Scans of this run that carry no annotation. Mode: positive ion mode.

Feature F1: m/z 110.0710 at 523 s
"109.079","32"
"110.071","100"

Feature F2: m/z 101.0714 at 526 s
"100.083","17"
"101.070","100"
"101.093","20"

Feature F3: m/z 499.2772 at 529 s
"162.915","98"
"226.949","89"
"229.924","19"
"282.822","85"
"284.826","100"
"285.813","63"
"300.890","42"
"303.816","67"
"304.867","77"
"322.879","89"
"329.980","41"
"331.189","100"
"390.859","68"
"415.329","75"
"431.018","54"
"436.788","49"
"436.875","52"
"437.211","80"
"438.825","70"
"439.828","49"
"452.862","57"
"481.365","42"

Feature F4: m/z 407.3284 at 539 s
"80.948","17"
"224.106","5"
"235.906","19"
"324.983","13"
"340.149","20"
"340.845","12"
"405.168","17"
"405.242","15"
"407.324","100"

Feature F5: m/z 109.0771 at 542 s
"108.077","17"
"109.077","100"

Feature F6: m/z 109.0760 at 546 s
"109.079","100"

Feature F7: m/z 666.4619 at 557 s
"95.097","12"
"133.085","8"
"255.226","11"
"265.255","10"
"307.193","10"
"309.280","12"
"311.292","10"
"316.061","9"
"386.804","8"
"415.963","11"
"464.781","12"
"482.754","11"
"505.834","14"
"516.823","18"
"561.362","11"
"580.742","8"
"583.692","10"
"599.684","10"
"636.390","8"
"663.117","9"
"663.485","13"
"666.461","100"

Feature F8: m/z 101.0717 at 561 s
"84.500","2"
"101.071","100"

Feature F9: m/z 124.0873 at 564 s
"123.093","14"
"123.964","3"
"124.040","3"
"124.087","100"
"124.130","1"

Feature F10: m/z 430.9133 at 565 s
"132.983","25"
"182.894","18"
"226.953","100"
"278.893","15"
"300.884","49"
"301.130","21"
"351.133","20"
"386.886","52"
"410.799","17"
"415.000","26"
"429.234","18"
"429.274","22"
"429.336","19"

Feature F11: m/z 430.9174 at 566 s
"90.977","16"
"158.966","18"
"212.767","4"
"226.950","100"
"227.270","4"
"278.899","18"
"294.202","17"
"300.886","26"
"309.276","11"
"322.866","15"
"362.841","13"
"364.930","6"
"368.877","9"
"382.838","13"
"386.883","8"
"429.318","10"

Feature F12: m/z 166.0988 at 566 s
"124.089","23"
"125.091","32"
"147.933","20"
"166.101","100"

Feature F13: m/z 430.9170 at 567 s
"158.963","87"
"226.150","41"
"226.951","100"
"227.957","24"
"259.976","12"
"294.938","25"
"300.918","49"
"305.158","24"
"322.873","41"
"353.206","8"
"361.143","18"
"365.099","15"
"368.870","26"
"402.923","8"
"429.305","23"
"429.330","42"

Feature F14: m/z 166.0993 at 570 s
"88.063","5"
"124.087","12"
"166.101","100"

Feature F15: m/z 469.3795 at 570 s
"133.033","5"
"138.976","10"
"242.842","16"
"267.031","13"
"287.172","23"
"325.104","3"
"333.005","14"
"343.822","5"
"359.048","13"
"362.833","10"
"420.781","15"
"420.830","12"
"422.793","22"
"423.792","26"
"467.318","5"
"467.363","10"
"469.381","100"

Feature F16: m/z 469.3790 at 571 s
"145.126","15"
"254.856","13"
"268.016","12"
"284.817","13"
"360.833","16"
"403.789","14"
"423.764","12"
"426.974","10"
"440.793","10"
"469.374","100"

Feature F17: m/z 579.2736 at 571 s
"142.938","9"
"164.922","100"
"201.046","13"
"238.941","11"
"240.922","10"
"244.893","8"
"278.952","10"
"304.855","12"
"382.827","8"
"468.852","8"
"491.812","6"
"511.285","7"
"516.725","7"
"516.795","6"
"518.766","11"
"529.286","13"
"534.840","12"
"559.756","9"
"562.572","6"
"577.206","5"
"577.500","11"
"577.547","4"

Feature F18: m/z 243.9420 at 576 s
"106.988","36"
"107.888","7"
"107.968","100"
"110.004","7"
"158.959","19"
"160.955","23"
"175.035","34"
"175.062","26"

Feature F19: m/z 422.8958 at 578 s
"216.923","22"
"219.096","13"
"222.907","32"
"223.905","11"
"226.947","10"
"240.921","36"
"244.888","10"
"278.903","13"
"280.923","13"
"280.953","3"
"287.984","7"
"291.891","16"
"294.969","15"
"297.238","8"
"308.910","100"
"312.889","14"
"316.959","14"
"330.893","13"
"360.844","14"
"361.846","12"
"376.883","22"
"421.207","13"

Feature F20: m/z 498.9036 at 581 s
"90.976","16"
"99.079","19"
"158.966","21"
"226.950","100"
"232.077","23"
"317.858","12"
"322.853","3"
"327.838","9"
"337.161","11"
"364.116","4"
"381.824","14"
"390.868","13"
"419.471","5"
"436.862","15"
"454.885","17"
"480.875","8"

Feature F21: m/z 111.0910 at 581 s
"111.058","26"
"111.092","100"
"111.122","23"

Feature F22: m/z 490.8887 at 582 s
"107.087","24"
"158.962","44"
"216.922","23"
"222.909","35"
"223.904","26"
"227.975","36"
"240.923","100"
"240.966","52"
"286.957","31"
"308.902","59"
"323.889","30"
"325.204","39"
"376.904","71"
"398.867","27"
"405.018","28"
"424.954","25"
"442.862","29"
"444.871","35"
"445.874","63"
"446.871","23"
"447.861","29"
"488.992","36"

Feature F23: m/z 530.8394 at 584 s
"116.837","7"
"158.962","100"
"222.903","32"
"226.947","83"
"322.866","19"
"346.818","31"
"391.948","30"
"437.998","30"
"465.836","20"
"487.362","14"
"494.264","26"

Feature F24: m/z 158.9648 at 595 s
"90.976","100"

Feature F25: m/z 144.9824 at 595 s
"103.953","5"
"121.967","100"
"123.964","5"
"131.961","14"
"133.961","5"
"144.981","72"

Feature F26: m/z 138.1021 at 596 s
"96.081","81"
"110.068","100"
"118.975","82"

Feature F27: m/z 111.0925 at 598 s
"79.018","8"
"79.997","6"
"88.004","11"
"88.022","31"
"89.005","10"
"92.945","6"
"97.010","7"
"97.030","4"
"97.131","3"
"98.963","12"
"99.948","5"
"111.093","100"

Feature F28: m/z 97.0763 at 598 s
"86.505","20"
"97.074","100"

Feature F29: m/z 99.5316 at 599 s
"79.018","26"
"82.024","5"
"88.023","100"
"89.021","5"
"90.034","3"
"91.027","4"
"97.029","63"
"98.029","3"

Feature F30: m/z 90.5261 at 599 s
"79.018","27"
"79.521","10"
"88.024","100"
"88.525","4"

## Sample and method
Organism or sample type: Homo sapiens
Mass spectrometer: maXis
Study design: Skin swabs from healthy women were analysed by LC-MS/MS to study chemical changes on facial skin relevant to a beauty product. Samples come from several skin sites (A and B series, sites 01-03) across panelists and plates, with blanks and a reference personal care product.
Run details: extract: ethanol-water 1:1; method: C18 reverse phase, ESI positive, maXis; clinical group: healthy; material: facial skin swab
Project: Shiseido skin samples
Tags: skin, beauty products
